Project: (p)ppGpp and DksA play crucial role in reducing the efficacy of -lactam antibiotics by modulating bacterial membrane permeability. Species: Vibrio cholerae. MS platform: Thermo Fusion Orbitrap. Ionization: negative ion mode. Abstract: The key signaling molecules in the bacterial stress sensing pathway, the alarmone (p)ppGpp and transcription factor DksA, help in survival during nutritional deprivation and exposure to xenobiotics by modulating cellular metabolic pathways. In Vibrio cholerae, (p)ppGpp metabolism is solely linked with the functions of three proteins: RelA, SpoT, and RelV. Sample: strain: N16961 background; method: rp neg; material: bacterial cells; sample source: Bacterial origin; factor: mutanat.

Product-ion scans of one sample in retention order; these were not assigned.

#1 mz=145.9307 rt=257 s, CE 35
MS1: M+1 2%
61.988 (100), 77.711 (33), 92.258 (32), 61.757 (29), 86.356 (29), 57.902 (28), 85.593 (27), 140.415 (26), 64.736 (26), 83.262 (26), 64.366 (25), 67.025 (25), 114.364 (25), 78.825 (24)

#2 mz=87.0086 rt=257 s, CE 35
71.935 (100), 61.056 (91), 80.513 (87)

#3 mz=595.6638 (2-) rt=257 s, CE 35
595.663 (100), 78.959 (40), 402.994 (29), 158.925 (22), 272.957 (13), 603.262 (13), 384.984 (12), 442.194 (11), 111.020 (10), 323.028 (9), 788.331 (8), 96.969 (8), 305.017 (8), 586.659 (7), 789.334 (3), 176.935 (3), 127.051 (3), 587.155 (3), 207.077 (3), 88.040 (3), 403.999 (2), 604.264 (2), 128.035 (2), 460.204 (2), 211.001 (2), 181.097 (2), 159.077 (2), 145.061 (2)

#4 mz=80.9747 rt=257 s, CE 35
71.140 (100), 60.407 (96), 77.121 (96), 67.706 (95), 52.411 (91), 56.794 (91), 73.942 (89), 72.731 (87), 53.887 (85), 53.081 (81)

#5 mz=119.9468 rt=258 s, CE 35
61.988 (100), 68.050 (9), 58.000 (8), 56.023 (7)

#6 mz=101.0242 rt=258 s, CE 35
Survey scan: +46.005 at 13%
58.688 (100), 52.346 (90), 63.924 (89), 59.909 (88), 68.905 (87), 52.096 (85), 55.549 (82), 53.546 (77)

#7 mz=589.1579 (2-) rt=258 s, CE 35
589.155 (100), 78.959 (81), 402.994 (76), 158.925 (43), 428.179 (30), 384.984 (27), 111.020 (21), 774.320 (20), 94.013 (20), 272.956 (19), 1063.787 (17), 1176.411 (16), 178.799 (16), 207.996 (16), 400.547 (15), 1082.995 (15), 419.455 (15), 60.406 (15), 149.736 (14), 366.390 (14), 269.684 (14), 617.243 (14), 133.242 (14), 59.451 (13), 63.185 (13), 64.634 (13), 56.008 (13), 72.657 (13)

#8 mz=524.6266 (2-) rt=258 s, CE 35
524.625 (100), 189.088 (69), 78.959 (66), 402.994 (60), 173.544 (40), 128.035 (27), 384.985 (25), 158.925 (24), 149.989 (24), 516.120 (17), 544.432 (16), 251.727 (16), 73.441 (15), 601.986 (15), 130.155 (15), 84.709 (15), 522.184 (15), 388.825 (15), 124.059 (15), 268.535 (15), 196.579 (14), 298.644 (14), 92.870 (14), 249.720 (14), 110.396 (14), 170.471 (14), 165.185 (14), 260.077 (13)

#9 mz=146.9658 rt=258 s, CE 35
61.988 (100)

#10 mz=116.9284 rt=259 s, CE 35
99.925 (100), 116.928 (77), 73.029 (9), 101.305 (4), 79.213 (3), 74.523 (3), 68.532 (3), 113.444 (3), 105.437 (3), 86.302 (3)

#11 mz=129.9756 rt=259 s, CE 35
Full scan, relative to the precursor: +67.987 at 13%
61.988 (100)

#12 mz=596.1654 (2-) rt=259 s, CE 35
596.165 (100), 78.959 (83), 402.995 (53), 158.925 (46), 272.957 (27), 384.984 (25), 111.020 (21), 603.263 (20), 442.194 (18), 788.331 (16), 323.028 (16), 96.969 (15), 305.018 (13), 176.936 (10), 586.657 (9), 789.335 (7), 88.040 (6), 207.077 (6), 587.158 (6), 403.998 (6), 604.266 (5), 128.035 (5), 460.204 (5), 127.051 (4), 343.994 (4), 145.061 (4), 181.098 (4), 331.162 (3)

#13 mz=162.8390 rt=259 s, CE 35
162.839 (100), 61.988 (73), 156.147 (35), 104.888 (34), 59.937 (34), 59.947 (30)

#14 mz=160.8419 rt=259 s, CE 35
160.841 (100), 59.013 (80), 111.069 (38), 104.986 (35), 132.058 (33), 61.011 (27)

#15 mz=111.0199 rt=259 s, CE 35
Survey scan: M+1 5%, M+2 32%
111.019 (100), 94.794 (56), 60.541 (51), 80.205 (48), 69.453 (48), 69.071 (47), 99.332 (47), 54.144 (45), 72.347 (43)

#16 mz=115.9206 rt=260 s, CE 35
99.925 (100), 115.920 (70), 56.225 (39), 104.243 (36), 57.912 (36), 85.176 (36), 64.788 (34), 74.338 (33)

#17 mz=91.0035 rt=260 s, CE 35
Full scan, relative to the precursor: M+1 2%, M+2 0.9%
65.289 (100), 78.724 (99), 85.323 (87), 62.436 (84), 80.208 (83), 76.477 (82), 72.795 (81), 72.706 (78)

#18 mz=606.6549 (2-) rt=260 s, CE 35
606.654 (100), 78.959 (54), 402.995 (43), 158.925 (21), 384.985 (15), 810.313 (14), 424.978 (14), 272.957 (12), 625.244 (12), 111.019 (11), 312.950 (8), 305.018 (7), 482.188 (7), 323.028 (5), 403.998 (5), 173.556 (4), 758.868 (4), 96.969 (4), 626.246 (4), 52.777 (4), 464.176 (4), 115.027 (4), 788.333 (4), 811.317 (4), 170.815 (4), 768.982 (4), 343.354 (3), 675.077 (3)

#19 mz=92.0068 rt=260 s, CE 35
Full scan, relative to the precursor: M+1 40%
74.832 (100), 59.187 (92), 71.256 (88), 76.798 (87), 68.433 (84)

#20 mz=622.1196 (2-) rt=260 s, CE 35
402.994 (100), 600.126 (96), 456.915 (82), 111.020 (74), 622.119 (71), 600.625 (69), 78.959 (60), 564.587 (53), 173.561 (47), 571.092 (43), 158.925 (37), 413.908 (36), 565.089 (35), 173.535 (27), 173.570 (24), 571.594 (24), 173.525 (21), 323.029 (21), 305.019 (17), 384.984 (17), 158.885 (15), 146.966 (15), 369.130 (15), 415.924 (15), 51.060 (15), 173.515 (15), 207.056 (15), 57.378 (14)

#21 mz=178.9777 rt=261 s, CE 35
90.998 (100), 134.988 (78), 162.060 (15), 54.993 (14), 148.995 (14), 76.023 (14)

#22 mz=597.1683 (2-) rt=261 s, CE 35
78.959 (100), 597.167 (99), 158.925 (57), 402.994 (44), 384.983 (30), 111.020 (28), 587.662 (26), 272.958 (25), 404.998 (17), 96.969 (16), 305.017 (15), 443.197 (15), 790.339 (14), 605.267 (14), 442.195 (14), 323.028 (14), 403.997 (14), 176.935 (13), 789.332 (12), 385.988 (10), 88.040 (9), 128.035 (8), 127.051 (8), 604.268 (8), 324.031 (7), 1157.396 (7), 587.500 (6), 178.419 (6)

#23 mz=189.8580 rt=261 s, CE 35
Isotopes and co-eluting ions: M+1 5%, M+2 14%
143.865 (100), 61.988 (72), 161.875 (48), 112.040 (18), 116.076 (17), 51.972 (17), 123.012 (16), 128.939 (15), 56.906 (15), 130.162 (13)

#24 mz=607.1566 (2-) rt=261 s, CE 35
78.959 (100), 607.154 (81), 402.995 (63), 158.925 (36), 173.554 (35), 424.977 (28), 810.315 (23), 111.020 (23), 625.244 (19), 96.969 (16), 272.957 (16), 323.028 (16), 384.984 (14), 442.194 (11), 482.186 (10), 454.018 (9), 597.643 (9), 121.167 (9), 458.759 (9), 67.749 (9), 678.119 (9), 619.892 (9), 817.176 (9), 116.854 (8), 423.234 (8), 237.100 (8), 171.110 (8), 379.388 (8)

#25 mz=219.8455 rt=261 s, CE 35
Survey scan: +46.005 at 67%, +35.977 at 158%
173.543 (100), 129.866 (65), 161.576 (59), 147.598 (56), 93.791 (54), 61.764 (54), 97.221 (49)

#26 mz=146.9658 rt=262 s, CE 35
61.988 (100)

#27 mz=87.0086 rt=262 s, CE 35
57.754 (100), 58.255 (100), 64.984 (100), 78.715 (97), 65.071 (93), 57.388 (88), 57.302 (86)

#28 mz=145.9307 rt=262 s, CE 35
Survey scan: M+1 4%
61.988 (100), 101.933 (47), 100.933 (44), 126.454 (38), 88.270 (38), 89.553 (37), 121.503 (36), 125.410 (36), 66.392 (34), 55.339 (34), 61.157 (34), 83.157 (34), 90.629 (32), 88.264 (32)

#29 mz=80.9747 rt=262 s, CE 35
70.635 (100), 68.975 (94), 53.692 (85)

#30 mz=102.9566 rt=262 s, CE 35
65.777 (100), 60.388 (100), 88.982 (96), 77.558 (93), 64.646 (93), 50.856 (90), 55.586 (87)

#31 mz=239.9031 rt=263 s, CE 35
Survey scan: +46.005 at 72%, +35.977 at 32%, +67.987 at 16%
206.036 (100), 55.953 (85), 74.887 (85), 62.095 (80), 75.039 (77)

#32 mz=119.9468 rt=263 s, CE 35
61.988 (100), 51.788 (14), 55.534 (13), 90.340 (13), 55.938 (13), 57.859 (12), 51.450 (12), 63.546 (12), 71.674 (12), 74.871 (12), 59.414 (12), 65.629 (12), 89.112 (11)

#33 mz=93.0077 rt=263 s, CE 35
57.852 (100), 66.020 (98), 81.495 (86), 66.112 (82), 63.455 (80), 62.811 (74), 73.761 (72)

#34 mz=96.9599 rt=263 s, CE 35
96.960 (100), 78.959 (88), 79.957 (54), 82.228 (8), 92.338 (7), 56.204 (7), 86.798 (7), 50.324 (7), 74.358 (7)

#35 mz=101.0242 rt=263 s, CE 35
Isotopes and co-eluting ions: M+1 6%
56.623 (100), 91.119 (92), 76.813 (92), 89.739 (91), 57.075 (89), 87.211 (88), 75.768 (86)

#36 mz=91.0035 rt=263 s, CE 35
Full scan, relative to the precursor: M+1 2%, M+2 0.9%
59.737 (100), 52.480 (97)

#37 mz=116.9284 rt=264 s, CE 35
99.925 (100), 116.928 (60), 73.029 (11), 55.941 (4)

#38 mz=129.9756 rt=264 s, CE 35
61.988 (100)

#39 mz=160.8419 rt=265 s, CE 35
160.842 (100), 111.001 (57), 50.041 (49), 138.026 (49)

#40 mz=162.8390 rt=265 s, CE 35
61.988 (100), 118.992 (54), 79.894 (52), 56.902 (47), 108.003 (44)

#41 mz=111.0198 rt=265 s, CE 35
111.019 (100), 89.902 (79), 69.142 (76), 63.171 (68), 70.635 (66), 88.768 (65), 55.144 (65), 58.740 (58)

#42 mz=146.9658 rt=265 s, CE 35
61.988 (100)

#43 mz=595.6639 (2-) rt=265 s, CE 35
595.663 (100), 78.959 (36), 402.994 (27), 158.925 (24), 384.984 (15), 272.957 (13), 603.263 (11), 442.194 (10), 111.020 (10), 323.029 (10), 788.332 (9), 305.018 (6), 96.969 (6), 586.657 (5), 176.935 (4), 587.160 (3), 789.333 (3), 128.035 (3), 88.040 (3), 207.077 (3), 343.994 (3), 127.051 (2), 460.205 (2), 604.265 (2), 331.162 (2), 403.999 (2), 174.980 (2), 181.098 (2)

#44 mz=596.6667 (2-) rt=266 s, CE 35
78.959 (100), 596.665 (98), 158.925 (52), 402.995 (49), 272.957 (30), 384.984 (28), 96.969 (20), 111.020 (19), 604.264 (19), 442.194 (14), 323.028 (14), 789.333 (14), 603.262 (13), 403.998 (13), 305.018 (13), 443.197 (12), 176.935 (9), 128.035 (8), 343.994 (8), 788.332 (7), 587.157 (7), 385.988 (6), 88.040 (6), 127.051 (6), 790.333 (5), 145.061 (5), 324.031 (5), 273.960 (5)

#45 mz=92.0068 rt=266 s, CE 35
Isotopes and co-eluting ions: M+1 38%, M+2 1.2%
65.631 (100), 71.163 (90), 77.770 (85), 84.462 (83), 84.687 (79)

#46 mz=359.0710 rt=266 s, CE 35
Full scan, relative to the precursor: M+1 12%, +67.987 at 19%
61.988 (100), 274.093 (94), 89.024 (34), 319.218 (11), 137.889 (11), 135.136 (10), 70.918 (10)

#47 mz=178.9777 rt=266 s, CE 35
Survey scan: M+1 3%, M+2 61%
90.998 (100), 134.987 (87), 72.066 (18), 152.830 (15), 123.961 (13), 159.900 (12), 105.144 (12)

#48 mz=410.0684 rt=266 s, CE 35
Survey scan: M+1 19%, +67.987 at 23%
274.093 (100), 89.024 (33), 296.076 (30), 342.081 (23), 112.985 (19), 263.162 (11), 252.278 (11), 393.752 (10)

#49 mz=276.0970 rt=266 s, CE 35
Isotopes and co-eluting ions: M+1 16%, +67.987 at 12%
185.884 (100), 89.024 (86), 276.098 (61), 91.028 (54), 101.940 (28), 130.075 (27), 184.876 (25), 90.027 (24), 127.007 (23), 119.962 (23), 192.092 (22), 70.958 (20), 90.040 (19)

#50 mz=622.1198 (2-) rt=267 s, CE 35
564.585 (100), 600.124 (100), 402.995 (90), 622.120 (77), 78.959 (73), 111.020 (70), 456.914 (67), 625.577 (56), 1149.797 (56), 71.661 (55), 739.189 (54), 600.624 (53), 272.166 (53), 266.808 (49), 285.973 (47), 413.904 (45), 361.515 (45), 78.340 (44), 71.737 (44), 76.017 (44), 476.133 (44), 110.787 (43), 74.686 (41), 58.000 (41), 68.400 (41), 60.440 (38)

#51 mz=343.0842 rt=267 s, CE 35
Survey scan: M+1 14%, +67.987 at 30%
275.096 (100), 89.024 (46), 274.093 (37), 209.778 (22), 77.098 (20), 286.864 (20)
